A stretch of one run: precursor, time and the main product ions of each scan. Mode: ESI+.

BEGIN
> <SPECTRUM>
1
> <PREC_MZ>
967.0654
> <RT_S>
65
mz;Relative
139.0943;80
177.0303;78
284.1055;101
335.1148;96
389.1520;86
460.1740;89
509.1946;87
581.9956;87
586.3051;75
661.2938;84
904.8596;86
922.0110;999
923.0112;364
925.3586;75
END

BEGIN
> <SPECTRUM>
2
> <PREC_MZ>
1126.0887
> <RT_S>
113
mz;Relative
178.0642;122
182.8107;146
188.0723;352
190.0792;136
203.0593;167
203.1471;169
205.1000;999
309.2202;173
547.2214;119
591.2150;144
725.0742;134
798.5902;132
922.0085;262
943.9846;325
END

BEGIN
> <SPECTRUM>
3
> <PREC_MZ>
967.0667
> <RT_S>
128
mz;Relative
261.0682;93
304.0825;103
460.2464;99
526.9019;95
575.2439;97
584.1603;93
686.5735;101
763.7904;99
778.4735;115
815.6111;91
825.0964;103
877.0621;99
922.0096;999
923.0156;214
END

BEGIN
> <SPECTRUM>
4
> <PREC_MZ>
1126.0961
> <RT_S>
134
mz;Relative
148.0248;178
176.1085;117
188.0720;376
203.0498;123
203.1359;136
205.0976;999
253.1447;119
424.2613;117
796.1940;128
853.2371;147
916.8403;139
917.1172;119
922.0165;506
949.3982;139
END

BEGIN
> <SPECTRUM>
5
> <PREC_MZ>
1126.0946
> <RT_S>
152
mz;Relative
68.0669;75
122.8586;75
139.0787;59
146.0626;111
147.0637;63
188.0708;645
189.0757;156
205.0986;999
206.1017;212
227.0901;64
548.2449;59
922.0076;258
922.9972;85
934.4933;55
END

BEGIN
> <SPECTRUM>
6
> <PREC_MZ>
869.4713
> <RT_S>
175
mz;Relative
119.0764;54
231.0966;60
266.1254;56
325.1881;83
325.2362;62
462.2914;59
500.2700;104
568.3415;98
626.3167;87
639.3837;65
652.3480;61
825.5477;62
852.4377;61
869.4705;999
END

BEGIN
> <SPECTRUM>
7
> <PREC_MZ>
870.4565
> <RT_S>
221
mz;Relative
398.1691;459
399.1682;111
497.2358;277
511.2464;100
611.3048;101
622.2816;236
623.2829;102
628.3322;999
629.3317;321
640.2928;341
721.3527;257
739.3621;331
852.4446;107
870.4549;732
END

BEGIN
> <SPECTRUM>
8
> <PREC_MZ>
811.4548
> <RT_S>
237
mz;Relative
127.0856;306
155.0818;829
212.1061;340
229.1557;552
252.1374;501
323.2144;337
351.2019;393
360.1214;974
549.2683;450
567.2773;351
588.2652;340
680.3621;441
772.5002;320
811.4521;999
END

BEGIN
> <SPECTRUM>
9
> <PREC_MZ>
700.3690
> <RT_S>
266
mz;Relative
101.0695;225
213.1554;201
215.1393;303
229.1188;551
229.1615;305
242.1534;536
263.1363;203
342.2073;727
359.2263;972
470.2616;999
472.2604;262
472.3094;289
583.3417;886
584.3457;342
END

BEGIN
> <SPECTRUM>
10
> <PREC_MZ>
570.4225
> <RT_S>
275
mz;Relative
86.0996;184
110.0734;150
129.1056;140
185.1659;233
199.1820;698
200.1860;191
201.1253;153
213.1616;248
227.1773;999
228.1781;151
299.1321;128
340.2598;270
341.2632;132
439.3329;253
END

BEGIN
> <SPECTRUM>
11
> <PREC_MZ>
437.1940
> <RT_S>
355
mz;Relative
121.1045;119
122.0689;103
135.0820;90
156.0314;91
184.0708;100
194.1016;121
209.0083;126
216.0354;122
233.1982;91
241.2040;93
293.1389;98
323.2139;115
367.3611;122
437.1925;999
END

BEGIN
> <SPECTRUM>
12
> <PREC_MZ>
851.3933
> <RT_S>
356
mz;Relative
86.0970;110
110.0734;121
175.0943;89
255.1664;85
300.1850;88
359.1814;81
437.1958;999
438.1989;291
462.2999;99
466.2618;81
474.7820;81
753.2244;85
776.9379;87
789.9463;81
END

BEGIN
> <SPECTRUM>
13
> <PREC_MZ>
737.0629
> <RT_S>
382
mz;Relative
102.0598;172
185.0808;145
197.0483;155
199.1607;195
243.1113;153
249.1584;180
258.1536;145
277.1610;232
278.9956;147
361.2802;166
437.1925;999
438.1939;491
525.2748;216
645.4613;174
END

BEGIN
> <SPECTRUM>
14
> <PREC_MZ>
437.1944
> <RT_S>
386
mz;Relative
85.0240;98
108.0885;98
110.0692;136
123.0438;108
144.0825;103
154.9482;105
161.0748;92
175.1179;97
266.2831;123
303.1230;153
314.2002;120
387.0919;106
427.7277;105
437.1934;999
END

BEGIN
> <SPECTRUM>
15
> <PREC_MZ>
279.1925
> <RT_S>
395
mz;Relative
83.0686;163
93.0712;172
105.0719;138
112.9047;123
118.9246;123
122.0450;138
123.9982;123
149.0240;999
150.0253;245
166.0755;140
167.0299;138
182.0294;132
219.0624;140
252.2686;132
END

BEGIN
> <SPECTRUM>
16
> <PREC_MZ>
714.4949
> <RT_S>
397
mz;Relative
89.1072;106
135.1003;115
184.0745;169
211.2053;141
215.1414;141
282.2830;999
283.2850;281
284.2908;158
301.3019;102
316.3216;140
380.3324;108
391.1780;112
437.1933;263
494.2478;105
END

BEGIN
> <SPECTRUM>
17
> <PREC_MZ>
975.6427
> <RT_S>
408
mz;Relative
104.1093;44
184.0709;54
187.1472;55
339.2906;50
459.2448;62
478.3250;50
482.3571;70
496.3409;999
497.3447;344
518.3237;123
518.4948;50
519.3225;76
544.3459;54
670.9491;45
END

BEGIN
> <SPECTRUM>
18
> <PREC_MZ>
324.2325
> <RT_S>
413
mz;Relative
96.0928;101
125.0607;122
127.0761;116
159.0690;824
160.0725;164
172.0773;766
173.0891;122
184.0794;107
186.1125;110
195.0470;99
220.0920;102
226.1276;104
252.1365;129
324.2346;999
END

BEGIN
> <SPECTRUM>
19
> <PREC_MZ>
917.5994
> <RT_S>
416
mz;Relative
84.0445;88
284.2941;90
339.2881;471
438.3001;539
439.3083;95
440.3062;85
460.2659;119
463.2973;115
480.3108;999
481.3127;211
482.2507;90
482.3103;89
482.3592;492
483.3703;186
END

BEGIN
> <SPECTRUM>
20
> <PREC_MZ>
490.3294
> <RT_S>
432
mz;Relative
108.0741;197
117.1063;202
122.0667;173
125.0919;189
136.9341;173
142.0947;229
167.0505;181
210.1537;189
212.0657;194
264.2673;181
318.3164;999
318.3651;186
319.3182;231
374.9398;175
END

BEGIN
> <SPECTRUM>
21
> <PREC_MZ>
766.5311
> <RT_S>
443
mz;Relative
85.1029;84
133.0876;140
184.0752;999
185.0763;108
186.0773;103
206.0958;80
335.2581;103
339.1881;90
341.3014;211
342.3107;214
469.1895;82
527.3062;79
612.3632;76
627.5381;246
END

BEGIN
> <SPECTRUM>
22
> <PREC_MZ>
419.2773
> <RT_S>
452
mz;Relative
86.0980;103
109.0996;103
118.0875;122
122.0668;101
135.0866;96
138.0741;117
142.0546;117
213.1064;98
229.1848;98
241.0592;104
280.1226;99
293.1398;98
329.2496;117
419.2787;999
END

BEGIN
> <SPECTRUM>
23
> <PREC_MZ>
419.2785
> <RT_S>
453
mz;Relative
83.0487;84
93.0828;84
118.0872;90
127.0314;172
133.1034;88
140.1465;90
147.1216;191
148.1200;85
155.0101;93
186.0801;90
213.1120;96
221.0575;87
293.1396;123
419.2775;999
END

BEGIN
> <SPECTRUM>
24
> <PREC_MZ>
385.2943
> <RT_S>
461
mz;Relative
86.0998;111
109.0809;111
121.1010;165
121.1243;136
124.0980;111
132.1040;112
139.1129;121
148.1095;111
178.0873;134
264.2697;132
323.2964;111
342.2118;132
367.3120;120
385.2935;999
END

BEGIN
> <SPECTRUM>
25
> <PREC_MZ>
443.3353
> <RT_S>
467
mz;Relative
89.1064;156
95.0862;128
101.0822;167
107.0907;142
109.0933;151
118.0873;282
136.0749;160
153.1645;140
165.0937;154
206.1645;140
216.1174;147
245.2001;163
306.1417;142
443.3351;999
END

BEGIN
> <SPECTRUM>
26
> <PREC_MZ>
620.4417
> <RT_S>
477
mz;Relative
140.0666;157
164.9607;128
177.1108;142
271.8930;130
291.2262;236
319.1991;142
321.2418;706
322.2451;228
333.2400;126
343.2790;149
350.2682;175
358.1314;126
539.0131;128
620.4429;999
END

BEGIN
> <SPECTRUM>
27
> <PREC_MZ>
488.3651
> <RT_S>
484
mz;Relative
85.1011;120
118.0850;90
121.1023;91
124.0912;101
137.1040;101
164.1630;91
184.0762;109
185.1322;129
188.0321;110
189.0639;97
193.1280;93
258.1895;87
486.3902;135
488.3636;999
END

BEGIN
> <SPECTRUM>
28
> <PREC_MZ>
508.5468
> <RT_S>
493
mz;Relative
121.1024;91
133.0794;99
155.0226;79
184.0736;154
190.1287;81
221.1582;82
225.0179;81
256.2649;223
264.2712;78
271.1495;82
287.3145;87
397.1968;79
401.2281;84
508.5455;999
END

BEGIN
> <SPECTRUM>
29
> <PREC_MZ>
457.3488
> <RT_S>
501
mz;Relative
86.0979;178
116.0739;122
116.1124;111
117.0891;99
153.0609;106
156.1414;218
157.1508;135
174.1460;106
178.1720;96
193.1998;117
200.0903;104
239.1338;102
257.1548;121
457.3517;999
END

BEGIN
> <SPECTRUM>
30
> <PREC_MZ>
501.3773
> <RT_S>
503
mz;Relative
118.0743;79
120.0653;82
157.1061;76
172.0695;69
182.0645;75
203.1020;69
204.1799;72
236.1310;71
252.0927;73
270.2370;77
286.3483;68
339.1408;70
339.2946;73
501.3780;999
END

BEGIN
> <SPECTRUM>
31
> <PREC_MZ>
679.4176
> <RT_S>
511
mz;Relative
184.0754;246
267.1178;126
268.1248;106
286.3100;142
325.1958;155
351.2511;278
363.2920;119
495.4088;143
525.1896;107
581.2443;263
582.2396;110
637.3011;247
638.3017;115
679.4185;999
END

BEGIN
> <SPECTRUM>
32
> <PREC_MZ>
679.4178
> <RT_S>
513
mz;Relative
130.1126;93
144.0778;95
184.0753;394
267.3006;92
268.1430;117
286.3073;95
323.1886;107
351.2571;119
404.2397;89
581.2455;481
582.2542;100
637.3067;428
638.3077;91
679.4171;999
END

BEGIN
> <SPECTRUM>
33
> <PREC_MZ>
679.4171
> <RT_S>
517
mz;Relative
184.0734;105
267.1249;41
268.1285;32
323.1849;73
324.1983;33
337.0220;32
416.1835;37
525.1828;58
581.2425;138
582.2474;83
637.3018;126
638.3080;39
677.4069;32
679.4188;999
END

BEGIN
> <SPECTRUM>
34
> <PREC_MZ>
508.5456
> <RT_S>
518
mz;Relative
87.0560;52
176.1217;50
197.0837;58
238.1411;60
253.1415;50
256.2654;86
256.2918;69
259.3207;50
284.2946;77
322.2284;56
336.3617;66
434.6668;55
463.2946;49
508.5442;999
END

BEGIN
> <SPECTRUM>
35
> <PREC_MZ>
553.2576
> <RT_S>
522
mz;Relative
116.0675;87
119.1067;92
120.0927;128
149.0980;84
172.1110;84
184.0719;107
225.0493;84
275.2001;97
279.2249;86
286.3128;115
421.2512;124
550.6250;125
551.6179;235
553.2561;999
END

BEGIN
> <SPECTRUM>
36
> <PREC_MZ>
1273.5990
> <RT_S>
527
mz;Relative
204.0831;94
428.1965;86
510.2444;103
581.2491;133
583.2427;80
604.6252;85
610.5000;79
614.4454;106
637.3042;999
638.3030;231
638.3967;88
638.4623;94
781.5376;85
1273.6093;219
END

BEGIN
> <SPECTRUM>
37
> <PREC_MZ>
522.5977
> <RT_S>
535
mz;Relative
109.1015;89
149.0277;95
169.0372;102
180.1756;89
184.0745;305
239.0908;112
269.8807;95
348.3629;95
361.3546;90
385.1935;126
392.2598;97
395.1944;109
432.2744;95
522.5948;999
END

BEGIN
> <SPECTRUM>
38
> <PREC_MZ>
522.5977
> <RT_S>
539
mz;Relative
112.1414;96
126.0608;96
184.0733;198
185.0077;102
192.1374;102
193.1610;108
197.1152;126
201.1319;97
212.1321;97
347.3380;105
361.0522;100
410.1962;110
520.5833;110
522.5960;999
END

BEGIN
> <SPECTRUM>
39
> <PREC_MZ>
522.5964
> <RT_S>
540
mz;Relative
85.1028;118
89.0612;89
119.0937;103
121.1066;149
184.0731;131
204.1001;90
221.9893;91
228.1324;89
267.0405;94
283.2583;89
507.5269;131
520.2930;134
520.5808;93
522.5974;999
END

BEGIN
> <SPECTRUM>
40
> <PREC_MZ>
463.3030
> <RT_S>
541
mz;Relative
124.0933;275
125.0751;352
133.1021;294
147.1191;271
149.0931;488
179.0832;306
190.1340;271
191.1096;302
239.0630;290
242.2787;681
322.0176;283
461.3194;310
461.3780;542
463.3076;999
END

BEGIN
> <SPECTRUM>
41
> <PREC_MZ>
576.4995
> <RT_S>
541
mz;Relative
101.0641;154
104.1090;265
121.0694;174
147.0781;158
219.1753;510
220.1792;265
246.1446;190
249.1500;136
298.3146;599
298.3504;139
299.3145;154
466.5406;144
533.2314;135
576.4993;999
END

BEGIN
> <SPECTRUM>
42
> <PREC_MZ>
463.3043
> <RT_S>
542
mz;Relative
101.0780;286
155.0100;307
156.1367;286
164.0910;286
190.1210;386
191.1082;415
254.1290;365
265.9339;286
270.3151;328
351.1869;365
352.2268;332
461.3225;373
461.3596;344
463.3024;999
END

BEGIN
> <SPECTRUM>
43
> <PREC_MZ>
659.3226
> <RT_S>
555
mz;Relative
83.0523;220
103.0925;175
126.0675;189
154.1005;226
184.0789;302
194.1181;229
291.1613;260
309.1991;189
349.2949;200
389.1359;215
639.4297;175
640.4272;243
642.4493;178
659.3238;999
END

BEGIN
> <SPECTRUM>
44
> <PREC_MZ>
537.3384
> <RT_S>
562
mz;Relative
129.0986;198
204.1495;248
221.1400;190
264.2831;218
300.3017;193
302.1958;237
327.2284;193
360.1422;198
380.3279;190
423.1982;232
425.2191;293
534.2965;195
535.3269;617
537.3394;999
END

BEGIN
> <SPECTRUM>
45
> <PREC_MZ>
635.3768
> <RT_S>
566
mz;Relative
95.0840;154
184.0739;181
205.0853;146
209.0799;144
223.0959;176
233.0828;163
251.0897;382
325.1658;176
464.2275;189
575.3556;203
576.3738;149
577.3709;151
632.4135;233
635.3745;999
END

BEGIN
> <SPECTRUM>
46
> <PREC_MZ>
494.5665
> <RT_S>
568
mz;Relative
85.1033;31
107.0515;25
125.0785;25
184.0729;26
242.2878;36
268.3065;37
270.3168;67
282.3165;29
298.2580;26
308.2281;32
317.2801;29
351.3207;28
492.3160;27
494.5662;999
END

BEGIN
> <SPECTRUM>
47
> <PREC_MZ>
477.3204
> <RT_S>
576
mz;Relative
101.0741;340
135.1211;355
138.0950;365
153.0552;533
155.0571;325
159.0429;411
166.0525;330
172.0694;320
183.1711;350
193.0478;446
312.3215;325
365.1913;461
458.4485;411
477.3161;999
END

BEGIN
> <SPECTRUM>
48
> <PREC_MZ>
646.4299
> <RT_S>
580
mz;Relative
223.0935;246
234.1501;370
241.1074;308
263.1458;150
265.1056;214
280.1556;173
302.1483;191
320.1482;346
414.2564;246
585.3929;184
586.4052;236
587.4136;173
644.4157;808
646.4277;999
END

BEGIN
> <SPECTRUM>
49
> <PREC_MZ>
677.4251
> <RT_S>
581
mz;Relative
132.1042;184
246.0816;130
264.2717;263
268.2993;136
279.0845;157
292.3007;154
293.3364;139
310.3212;139
399.3388;152
505.2845;136
617.4024;284
674.4606;188
675.4618;230
677.4260;999
END

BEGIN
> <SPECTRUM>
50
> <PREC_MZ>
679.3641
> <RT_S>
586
mz;Relative
215.1466;124
223.0543;248
271.2074;181
279.1168;428
335.1779;477
453.1212;239
509.1866;999
510.1898;184
565.2484;527
566.2517;216
621.3116;554
622.3152;332
643.2905;149
677.4191;322
END

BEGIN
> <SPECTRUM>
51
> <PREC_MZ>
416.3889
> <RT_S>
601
mz;Relative
81.0715;62
95.0589;61
118.0893;73
122.0962;95
123.0834;61
135.1187;79
143.0108;64
150.0931;139
168.1441;78
192.1374;116
199.0821;63
231.1085;70
289.2515;63
416.3909;999
END

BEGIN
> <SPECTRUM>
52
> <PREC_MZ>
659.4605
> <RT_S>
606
mz;Relative
113.1012;170
132.0881;208
184.0742;351
205.0981;193
239.0907;270
247.1334;195
269.1522;349
334.1292;208
463.2917;226
465.3340;183
577.4634;245
599.4433;282
600.4387;212
659.4620;999
END

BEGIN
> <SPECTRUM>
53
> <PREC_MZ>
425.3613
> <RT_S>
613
mz;Relative
88.0268;135
97.0637;99
109.1036;122
121.1066;107
123.0835;144
131.0848;93
149.0276;95
198.2183;167
200.2393;125
255.3187;101
282.2822;116
408.4533;104
423.1299;155
425.3614;999
END

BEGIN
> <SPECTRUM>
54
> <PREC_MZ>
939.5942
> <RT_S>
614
mz;Relative
323.1887;119
415.1776;125
510.4016;125
528.3058;129
582.2397;121
621.2988;131
638.3007;170
676.3558;199
693.3506;183
694.3680;119
695.3578;152
750.5570;123
751.4271;137
939.5939;999
END

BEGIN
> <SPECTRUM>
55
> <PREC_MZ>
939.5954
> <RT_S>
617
mz;Relative
415.1849;173
416.1701;148
417.1854;134
471.2310;134
472.2426;215
472.3421;145
529.3071;220
581.2368;443
582.2473;199
620.3033;135
638.3010;191
695.3633;161
750.4251;195
939.5977;999
END

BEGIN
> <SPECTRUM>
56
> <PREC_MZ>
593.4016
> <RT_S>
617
mz;Relative
111.1206;115
167.0744;146
184.0756;320
193.0470;200
211.0630;354
213.0791;289
215.0780;136
479.2628;291
481.2802;262
482.2925;126
533.3801;287
590.5712;118
591.3862;707
593.4026;999
END

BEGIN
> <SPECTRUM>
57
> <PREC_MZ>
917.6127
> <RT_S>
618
mz;Relative
415.1765;999
416.1825;270
471.2361;579
472.2435;250
527.3011;550
528.2993;365
563.2294;252
581.2372;398
582.2422;199
637.2925;487
638.3078;205
676.3600;206
693.3666;274
694.3809;252
END

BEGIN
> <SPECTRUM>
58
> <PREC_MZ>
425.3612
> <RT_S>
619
mz;Relative
107.0878;52
109.0991;54
111.1164;30
122.9754;32
137.1000;36
190.1696;32
195.1747;35
198.2315;31
219.2081;34
226.2662;30
324.3276;45
325.3363;33
373.3477;30
425.3600;999
END

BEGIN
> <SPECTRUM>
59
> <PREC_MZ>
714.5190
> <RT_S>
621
mz;Relative
125.0008;109
132.1047;198
184.0740;999
225.0706;101
252.1024;100
269.1044;126
281.1350;101
307.0775;135
325.1597;114
337.2755;226
368.1923;116
575.4968;126
577.5199;333
711.4376;191
END

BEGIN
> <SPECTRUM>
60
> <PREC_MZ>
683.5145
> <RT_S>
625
mz;Relative
189.0898;169
233.0817;215
251.0928;999
252.0929;157
253.0698;340
262.1442;194
269.1033;996
270.1080;187
280.1597;157
290.1357;185
306.1386;263
308.1487;751
325.1630;402
364.2093;199
END

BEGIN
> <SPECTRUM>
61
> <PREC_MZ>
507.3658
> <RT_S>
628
mz;Relative
85.0296;324
111.0957;348
124.0917;300
179.0728;312
254.2843;474
282.3177;501
395.2446;324
423.3284;292
492.5555;395
505.3077;355
505.3472;300
505.3804;336
505.4137;324
507.3616;999
END

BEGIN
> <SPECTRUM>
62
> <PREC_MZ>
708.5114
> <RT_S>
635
mz;Relative
184.0743;999
185.0770;119
186.0773;54
495.2678;137
496.2799;58
551.3295;358
552.3311;144
553.3325;53
607.3894;428
608.3934;128
663.4546;213
664.4557;120
706.5245;66
708.5210;61
END

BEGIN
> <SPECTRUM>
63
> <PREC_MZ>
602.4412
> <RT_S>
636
mz;Relative
161.0613;127
179.0730;154
207.0685;170
225.0774;999
226.0807;128
255.0923;98
337.2025;163
338.2066;141
433.2592;136
490.3212;131
491.3194;105
545.3770;154
600.4227;135
602.4398;652
END

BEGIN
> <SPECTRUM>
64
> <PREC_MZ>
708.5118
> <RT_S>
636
mz;Relative
184.0748;999
185.0787;89
495.2660;136
496.2697;59
551.3303;228
552.3316;186
607.3907;398
608.3982;120
609.3948;124
663.4526;330
663.6009;46
664.4518;149
665.4620;62
706.5427;64
END

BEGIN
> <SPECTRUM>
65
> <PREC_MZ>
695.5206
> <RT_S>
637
mz;Relative
184.0748;222
228.1474;88
256.1376;151
274.1460;191
275.1495;82
292.1541;111
302.1393;164
303.1433;103
320.1509;999
321.1538;129
338.1606;122
376.2135;142
394.2247;102
506.3518;81
END

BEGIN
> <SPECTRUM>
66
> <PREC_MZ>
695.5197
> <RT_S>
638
mz;Relative
184.0765;166
185.0799;94
246.1538;93
248.1595;70
256.1330;199
257.1420;96
274.1461;271
292.1601;113
302.1422;220
320.1506;999
321.1530;307
338.1611;125
376.2084;110
378.2300;96
END

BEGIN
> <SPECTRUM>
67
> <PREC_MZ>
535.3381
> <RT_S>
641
mz;Relative
133.0975;534
139.0730;596
254.2874;999
281.3378;527
282.2796;503
296.3296;558
305.2828;534
364.1675;519
402.2276;643
483.3004;496
490.4146;558
521.6088;488
532.5368;736
535.3323;542
END

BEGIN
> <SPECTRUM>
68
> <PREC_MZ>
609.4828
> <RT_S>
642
mz;Relative
113.1350;140
150.0958;147
174.1288;369
177.1299;155
204.1382;999
248.1302;173
250.1509;186
276.1246;597
277.1272;244
311.3594;134
323.2349;121
350.1910;185
591.5981;171
606.6381;121
END

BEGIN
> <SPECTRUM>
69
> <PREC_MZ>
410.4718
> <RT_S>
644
mz;Relative
83.0867;164
124.0247;143
133.0746;175
136.1209;191
184.0724;443
186.2237;148
204.1825;136
221.0928;150
231.1719;141
242.2838;152
330.2561;164
350.3453;136
395.3484;136
410.4722;999
END

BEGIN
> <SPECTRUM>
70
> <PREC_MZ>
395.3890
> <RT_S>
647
mz;Relative
123.1143;570
124.9985;874
134.0985;929
141.1271;476
148.0899;476
164.1063;484
184.0752;999
200.2533;492
266.1706;500
273.0805;492
322.3423;515
323.2578;687
341.7628;476
349.2746;601
END

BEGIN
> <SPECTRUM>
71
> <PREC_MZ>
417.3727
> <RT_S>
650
mz;Relative
118.0893;164
124.0846;182
125.0830;199
135.1165;158
147.0975;188
150.0901;357
151.1014;176
153.0561;999
178.8573;167
213.1178;190
237.1553;167
262.1035;188
264.2673;167
375.1939;164
END

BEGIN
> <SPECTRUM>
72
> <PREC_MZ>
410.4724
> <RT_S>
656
mz;Relative
93.0713;226
109.1036;110
124.1200;220
125.1008;100
130.1625;118
143.0750;121
153.0980;115
179.1020;105
226.1194;102
249.1564;110
264.2720;99
391.3668;142
408.4231;132
410.4731;999
END

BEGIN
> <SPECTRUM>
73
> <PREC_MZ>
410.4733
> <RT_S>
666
mz;Relative
101.0981;98
132.0996;80
137.0853;90
181.1642;91
201.0925;84
214.1840;86
241.2811;81
257.1994;83
350.1855;103
354.1359;83
367.1972;91
377.3446;81
408.4256;94
410.4735;999
END

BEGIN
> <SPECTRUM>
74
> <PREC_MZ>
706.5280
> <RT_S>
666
mz;Relative
183.9682;166
184.0733;840
185.0808;281
195.0748;159
262.2610;157
282.2895;161
326.1617;191
339.2943;161
495.2734;159
551.3337;175
595.4205;186
607.3793;292
703.5133;219
706.5273;999
END

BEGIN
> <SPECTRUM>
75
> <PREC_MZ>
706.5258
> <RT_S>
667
mz;Relative
124.9998;150
184.0746;999
323.2945;194
324.1328;102
339.2821;99
340.2897;142
551.3342;193
552.3386;110
594.4014;261
595.4040;98
607.3926;197
663.4453;110
665.4609;114
706.5319;575
END

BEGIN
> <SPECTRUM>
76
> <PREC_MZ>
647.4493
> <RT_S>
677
mz;Relative
188.1358;130
211.0597;230
230.1427;123
264.2688;845
282.2859;119
286.1424;222
287.1476;151
322.1646;207
350.1592;237
434.2752;148
462.2792;152
535.3259;235
536.3431;170
647.4505;999
END

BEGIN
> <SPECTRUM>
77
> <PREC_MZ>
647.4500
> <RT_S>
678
mz;Relative
93.0694;86
190.1177;77
193.0505;76
211.0592;67
229.0754;106
264.2681;96
286.1479;123
286.1819;71
304.1565;91
323.1616;69
423.2051;68
535.3256;314
536.3255;86
647.4486;999
END

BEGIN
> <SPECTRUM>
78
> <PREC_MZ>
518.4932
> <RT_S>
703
mz;Relative
80.0615;681
95.0899;699
112.1266;536
123.8941;536
145.8176;590
261.1515;572
262.2536;999
270.3161;672
321.2404;545
333.2830;654
415.3373;654
431.2457;599
515.3263;736
515.4426;745
END

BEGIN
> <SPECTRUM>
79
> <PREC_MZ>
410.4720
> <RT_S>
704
mz;Relative
99.0498;105
105.0678;121
109.0766;107
110.0962;115
148.1020;105
167.1403;112
179.1843;114
200.2364;110
201.1094;165
214.2683;124
242.2881;141
270.3118;107
275.2429;107
410.4735;999
END

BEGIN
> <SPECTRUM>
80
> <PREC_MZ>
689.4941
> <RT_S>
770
mz;Relative
124.0889;210
147.0732;150
184.0773;203
184.1299;153
198.0819;174
223.0805;129
241.0710;262
271.1326;136
308.1757;129
391.3112;138
577.3752;172
581.3860;136
687.4897;131
689.4957;999
END

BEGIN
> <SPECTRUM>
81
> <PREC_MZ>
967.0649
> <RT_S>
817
mz;Relative
123.0877;96
248.9929;89
777.5463;87
781.9870;84
809.7109;132
848.1044;98
858.6264;137
882.7036;99
911.9756;89
922.0104;999
923.0063;306
924.0156;148
925.0486;99
967.0623;107
END

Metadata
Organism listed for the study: Pseudomonas aeruginosa group
Acquired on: maXis
This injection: health: cystic fibrosis; material: sputum (uncultured)
Data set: WinCF pH Experiments
Tags: cystic fibrosis
Repository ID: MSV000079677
